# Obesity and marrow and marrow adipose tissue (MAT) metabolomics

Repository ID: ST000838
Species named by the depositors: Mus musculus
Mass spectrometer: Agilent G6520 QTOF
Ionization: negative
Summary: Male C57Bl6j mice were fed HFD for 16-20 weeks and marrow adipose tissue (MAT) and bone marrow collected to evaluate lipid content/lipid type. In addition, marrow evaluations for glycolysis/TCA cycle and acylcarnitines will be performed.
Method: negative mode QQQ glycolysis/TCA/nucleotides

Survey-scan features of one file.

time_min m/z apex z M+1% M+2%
1.98 980.0 3.7e2 - - -
1.98 349.1 3.2e2 - - -
1.98 552.3 2.8e2 - - -
1.98 714.3 2.8e2 - - -
2.00 411.2 1.0e3 - - -
2.00 333.2 8.2e2 - - -
2.00 299.1 6.3e2 - - -
2.00 337.1 5.1e2 - - -
2.00 347.2 4.7e2 - - -
2.00 582.3 3.9e2 - - -
2.01 363.2 4.4e2 - - -
2.03 268.8 5.7e2 - - -
2.03 351.1 5.4e2 - - -
2.05 548.3 3.7e2 - - -
2.05 728.4 2.6e2 - - -
2.06 353.1 7.9e2 - - -
2.06 556.3 5.3e2 - - -
2.06 426.2 4.9e2 - - -
2.06 307.1 2.9e2 - - -
2.08 678.3 4.7e2 - - -
2.08 734.3 4.0e2 - - -
2.08 92.9 3.7e2 - - -
2.10 369.1 9.4e2 - - -
2.10 367.1 5.7e2 - - -
2.10 588.3 5.2e2 - - -
2.10 263.1 3.3e2 - - -
2.10 375.2 3.3e2 - - -
2.11 616.3 5.8e2 - - -
2.11 323.1 4.3e2 - - -
2.11 451.2 3.8e2 - - -
2.11 783.4 3.0e2 - - -
2.13 261.1 5.9e2 - - -
2.13 956.0 5.7e2 - - -
2.13 676.3 5.4e2 - - -
2.13 428.2 5.2e2 - - -
2.15 311.1 6.1e2 - - -
2.16 297.1 3.8e2 - - -
2.18 355.1 9.3e2 - - -
2.18 341.1 6.7e2 - - -
2.18 690.3 5.7e2 - - -
2.20 357.2 8.7e2 - - -
2.20 299.1 4.4e2 - - -
2.20 288.1 2.5e2 - - -
2.21 283.1 7.2e2 - - -
2.21 449.2 6.0e2 - - -
2.21 248.0 3.6e2 - - -
2.23 415.2 9.8e2 - - -
2.23 359.1 8.3e2 - - -
2.23 327.1 7.7e2 - - -
2.23 861.4 5.7e2 - - -
2.23 496.2 3.0e2 - - -
2.25 417.2 9.9e2 - - -
2.25 761.4 9.9e2 - - -
2.25 781.4 9.7e2 1 62 -
2.25 399.2 9.2e2 - - -
2.25 745.4 9.0e2 1 42 -
2.25 743.4 8.9e2 - - -
2.25 747.3 8.7e2 1 65 -
2.25 753.3 8.6e2 - - -
2.25 821.4 8.5e2 - - -
2.25 343.1 8.4e2 - - -
2.25 719.3 8.4e2 - - -
2.25 751.3 8.4e2 1 48 -
2.25 785.4 8.4e2 - - -
2.25 735.3 8.3e2 - - -
2.25 769.4 8.3e2 - - -
2.25 777.4 8.2e2 - - -
2.25 837.4 8.0e2 - - -
2.25 407.2 8.0e2 - - -
2.25 701.3 8.0e2 1 42 -
2.25 755.4 7.7e2 - - -
2.25 467.2 7.5e2 - - -
2.25 759.4 7.4e2 - - -
2.25 819.4 7.4e2 - - -
2.25 823.4 7.3e2 - - -
2.25 835.4 7.1e2 - - -
2.25 388.2 7.0e2 - - -
2.25 347.2 7.0e2 - - -
2.25 841.4 6.7e2 - - -
2.25 692.3 6.6e2 - - -
2.25 393.1 6.6e2 - - -
2.25 805.4 6.6e2 - - -
2.25 632.3 6.5e2 - - -
2.25 863.4 6.1e2 - - -
2.25 809.4 6.0e2 - - -
2.25 620.3 5.8e2 - - -
2.25 801.4 5.7e2 - - -
2.25 807.4 5.5e2 - - -
2.25 331.1 5.3e2 - - -
2.25 361.1 5.1e2 - - -
2.25 136.9 4.7e2 - - -
2.25 325.2 4.3e2 - - -
2.25 730.4 3.9e2 - - -
2.25 271.1 3.7e2 - - -
2.25 297.1 3.3e2 - - -
2.25 644.3 2.9e2 - - -
2.26 737.3 9.8e2 - - -
2.26 767.4 9.5e2 - - -
2.26 799.4 8.9e2 - - -
2.26 783.4 8.7e2 - - -
